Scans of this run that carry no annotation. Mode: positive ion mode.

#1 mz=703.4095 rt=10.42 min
> 158.964 143
> 226.951 441
> 483.225 106
> 645.365 114
> 646.368 86
> 671.384 1000
> 672.387 396
> 673.393 114
> 685.398 93
> 703.411 260

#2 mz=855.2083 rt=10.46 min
> 200.950 149
> 216.922 206
> 226.952 265
> 378.913 168
> 446.902 97
> 835.693 135
> 836.700 108
> 852.677 102
> 853.706 476
> 855.207 1000

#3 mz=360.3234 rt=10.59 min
> 90.977 1000
> 91.054 49
> 158.964 564
> 162.996 55
> 226.949 215
> 273.133 46
> 305.208 68
> 340.229 159
> 341.222 61

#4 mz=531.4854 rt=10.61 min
> 123.040 31
> 132.985 24
> 135.001 23
> 158.963 18
> 195.098 19
> 200.952 109
> 216.925 23
> 528.426 23
> 529.460 19
> 531.485 1000

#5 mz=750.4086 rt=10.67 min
> 216.923 96
> 226.951 107
> 410.857 31
> 693.350 36
> 709.380 1000
> 710.384 476
> 711.381 529
> 712.385 224

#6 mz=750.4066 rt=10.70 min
> 216.922 77
> 218.921 32
> 226.950 69
> 709.380 1000
> 710.384 418
> 711.380 512
> 712.383 200
> 713.388 39

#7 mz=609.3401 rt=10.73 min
> 90.977 13
> 123.042 23
> 158.963 23
> 197.078 14
> 200.952 159
> 216.921 16
> 226.950 30
> 336.926 28
> 607.322 74
> 609.341 1000

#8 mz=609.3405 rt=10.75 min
> 123.042 31
> 158.962 26
> 193.083 15
> 200.952 226
> 216.924 25
> 218.919 15
> 226.950 30
> 336.927 32
> 607.325 94
> 609.340 1000

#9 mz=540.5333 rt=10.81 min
> 90.976 230
> 158.962 235
> 200.951 792
> 256.263 943
> 283.262 267
> 284.294 319
> 311.296 907
> 537.617 643
> 538.618 222
> 540.537 1000

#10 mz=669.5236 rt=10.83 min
> 216.922 117
> 311.297 185
> 312.296 85
> 339.229 400
> 340.231 129
> 507.416 551
> 508.419 182
> 601.487 78
> 653.493 82
> 669.522 1000

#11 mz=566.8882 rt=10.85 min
> 90.976 147
> 158.964 766
> 209.076 101
> 226.951 1000
> 237.110 104
> 283.261 88
> 284.292 236
> 311.296 208
> 362.927 77
> 564.638 111

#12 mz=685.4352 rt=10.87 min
> 90.976 34
> 123.042 41
> 158.963 46
> 181.084 39
> 216.922 203
> 218.918 73
> 226.952 137
> 683.440 33
> 683.622 49
> 685.435 1000

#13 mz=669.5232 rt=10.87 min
> 200.951 98
> 216.922 96
> 226.951 79
> 311.294 208
> 339.228 345
> 340.230 107
> 415.227 98
> 507.416 520
> 508.419 184
> 669.523 1000

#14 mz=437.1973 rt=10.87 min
> 90.977 105
> 107.967 78
> 123.041 81
> 162.996 100
> 175.035 105
> 181.082 69
> 193.081 110
> 209.080 103
> 435.207 99
> 437.193 1000

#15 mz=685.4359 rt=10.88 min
> 123.041 34
> 158.963 50
> 195.099 28
> 211.094 31
> 216.921 231
> 218.918 61
> 226.951 117
> 253.103 30
> 683.541 40
> 685.435 1000

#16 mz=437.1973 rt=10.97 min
> 123.041 129
> 162.998 83
> 175.031 194
> 181.082 78
> 191.064 82
> 209.077 126
> 303.121 88
> 379.179 78
> 435.229 206
> 437.193 1000

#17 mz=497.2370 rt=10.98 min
> 90.976 621
> 123.041 286
> 137.057 103
> 158.963 1000
> 175.036 85
> 179.067 108
> 226.949 906
> 237.111 138
> 251.122 81
> 255.121 78

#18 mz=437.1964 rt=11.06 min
> 107.966 76
> 123.042 120
> 162.996 78
> 175.033 119
> 193.084 112
> 209.077 134
> 235.132 77
> 435.219 91
> 435.271 75
> 437.194 1000

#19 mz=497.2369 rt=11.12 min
> 90.976 470
> 123.042 156
> 158.963 1000
> 179.066 85
> 181.082 104
> 209.078 84
> 226.951 643
> 235.134 95
> 251.127 123
> 494.565 104

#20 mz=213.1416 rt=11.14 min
> 111.037 633
> 113.017 385
> 115.011 285
> 129.027 202
> 129.048 1000
> 145.041 230
> 147.039 365
> 162.992 249
> 172.986 215
> 195.130 218

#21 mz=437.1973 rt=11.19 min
> 123.043 218
> 137.057 162
> 162.999 115
> 169.049 126
> 175.036 167
> 193.084 196
> 251.126 114
> 434.296 175
> 435.220 122
> 437.193 1000

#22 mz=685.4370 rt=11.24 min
> 685.437 1000

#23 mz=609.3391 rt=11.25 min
> 90.977 28
> 123.039 22
> 158.963 28
> 200.951 129
> 216.922 39
> 218.918 29
> 226.951 25
> 336.928 37
> 607.326 99
> 609.340 1000

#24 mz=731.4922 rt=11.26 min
> 495.269 37
> 551.329 44
> 607.391 35
> 686.440 190
> 687.443 1000
> 688.447 218
> 689.447 30

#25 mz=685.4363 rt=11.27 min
> 685.437 1000

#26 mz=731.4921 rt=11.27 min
> 495.265 36
> 551.334 41
> 607.391 48
> 663.455 40
> 686.440 220
> 687.442 1000
> 688.444 223
> 689.449 37

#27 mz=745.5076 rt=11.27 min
> 83.060 1000
> 200.950 98
> 216.922 68
> 226.950 112
> 339.230 39
> 685.436 401
> 686.439 166
> 709.378 60
> 742.570 48
> 743.559 62

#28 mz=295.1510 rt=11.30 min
> 90.976 1000
> 158.962 460
> 179.065 302
> 195.102 64
> 226.950 68
> 235.092 175
> 237.111 329
> 293.138 92
> 293.171 184
> 295.152 194

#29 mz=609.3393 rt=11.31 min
> 132.987 17
> 158.964 47
> 200.952 146
> 216.922 49
> 218.917 28
> 226.951 23
> 253.101 15
> 336.929 24
> 607.320 73
> 609.340 1000

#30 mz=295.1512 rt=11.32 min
> 90.977 1000
> 123.041 59
> 158.963 237
> 179.068 463
> 221.113 65
> 226.954 120
> 235.132 93
> 237.109 415
> 293.135 251
> 295.152 100

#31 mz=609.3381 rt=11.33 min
> 90.975 27
> 123.040 21
> 158.960 41
> 200.951 218
> 216.923 37
> 226.951 41
> 336.925 48
> 607.324 75
> 607.416 21
> 609.340 1000

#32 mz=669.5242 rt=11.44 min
> 200.951 72
> 216.924 114
> 311.295 175
> 339.228 450
> 340.232 82
> 415.227 78
> 507.415 360
> 508.420 221
> 509.419 107
> 669.524 1000

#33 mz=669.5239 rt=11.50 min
> 158.964 67
> 200.951 98
> 216.923 86
> 226.951 76
> 311.298 126
> 339.228 448
> 340.230 110
> 507.417 397
> 508.419 168
> 669.522 1000

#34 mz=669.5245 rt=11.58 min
> 195.099 83
> 216.920 86
> 311.296 215
> 339.228 505
> 340.227 169
> 507.417 506
> 508.419 266
> 653.491 98
> 667.546 109
> 669.525 1000

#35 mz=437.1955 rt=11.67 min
> 90.977 139
> 123.040 247
> 137.057 105
> 175.031 147
> 193.084 108
> 207.103 93
> 237.110 99
> 295.153 91
> 435.191 164
> 437.193 1000

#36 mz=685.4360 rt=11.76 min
> 123.042 35
> 158.964 25
> 216.922 110
> 218.920 52
> 226.951 77
> 237.109 18
> 253.104 19
> 255.124 17
> 683.642 21
> 685.436 1000

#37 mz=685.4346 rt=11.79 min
> 123.042 19
> 158.963 25
> 195.095 19
> 206.896 18
> 216.922 71
> 218.919 42
> 226.950 39
> 237.115 25
> 683.634 18
> 685.435 1000

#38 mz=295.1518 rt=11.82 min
> 90.976 1000
> 123.042 181
> 158.962 314
> 179.066 425
> 195.093 110
> 226.953 178
> 235.132 120
> 237.109 324
> 293.136 151
> 295.150 129

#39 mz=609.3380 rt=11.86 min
> 123.041 32
> 158.965 62
> 197.076 38
> 200.952 208
> 216.924 65
> 226.951 79
> 237.111 36
> 336.928 42
> 607.321 86
> 609.340 1000

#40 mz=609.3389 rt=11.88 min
> 123.042 51
> 132.986 26
> 158.964 49
> 200.951 231
> 216.922 32
> 226.953 74
> 336.928 39
> 607.327 54
> 607.402 29
> 609.340 1000

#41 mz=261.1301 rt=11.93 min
> 164.990 60
> 176.123 55
> 259.115 445
> 261.130 1000

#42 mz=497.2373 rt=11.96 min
> 83.061 81
> 90.977 712
> 123.040 189
> 158.964 1000
> 177.089 98
> 179.069 102
> 181.082 134
> 226.951 838
> 237.108 83
> 494.566 168

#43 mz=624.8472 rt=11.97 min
> 90.977 88
> 123.040 75
> 158.963 213
> 200.954 67
> 216.921 350
> 218.919 117
> 226.950 483
> 540.004 137
> 622.031 1000
> 623.032 169

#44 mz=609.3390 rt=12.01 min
> 90.976 13
> 123.042 12
> 158.963 22
> 193.082 10
> 200.951 191
> 221.114 10
> 226.955 18
> 336.929 17
> 607.325 80
> 609.339 1000

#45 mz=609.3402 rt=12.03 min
> 123.041 8
> 158.963 9
> 181.081 9
> 200.951 146
> 201.954 7
> 216.922 8
> 226.949 18
> 336.927 23
> 607.327 73
> 609.340 1000

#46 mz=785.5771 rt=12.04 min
> 123.041 48
> 158.963 68
> 200.953 84
> 216.924 58
> 226.949 172
> 310.928 104
> 378.919 59
> 782.646 42
> 783.644 75
> 785.577 1000

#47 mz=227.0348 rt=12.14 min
> 144.982 72
> 162.992 1000
> 163.995 46
> 164.990 385
> 172.988 452
> 174.986 175
> 227.035 32

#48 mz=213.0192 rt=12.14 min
> 144.982 68
> 148.976 327
> 150.975 115
> 158.972 139
> 160.970 54
> 162.992 1000
> 163.995 51
> 164.991 426
> 172.988 430
> 174.986 167

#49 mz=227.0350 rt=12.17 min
> 98.962 71
> 114.957 131
> 116.952 77
> 116.972 285
> 118.966 109
> 126.967 111
> 162.992 1000
> 164.990 471
> 172.988 380
> 174.985 152

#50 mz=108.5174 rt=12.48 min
> 78.003 119
> 81.937 878
> 87.003 511
> 90.948 483
> 95.014 143
> 96.009 346
> 98.942 116
> 99.948 1000
> 100.943 266

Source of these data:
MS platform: maXis
This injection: run type: blank; method: C18 reverse phase, ESI positive, maXis II
Study: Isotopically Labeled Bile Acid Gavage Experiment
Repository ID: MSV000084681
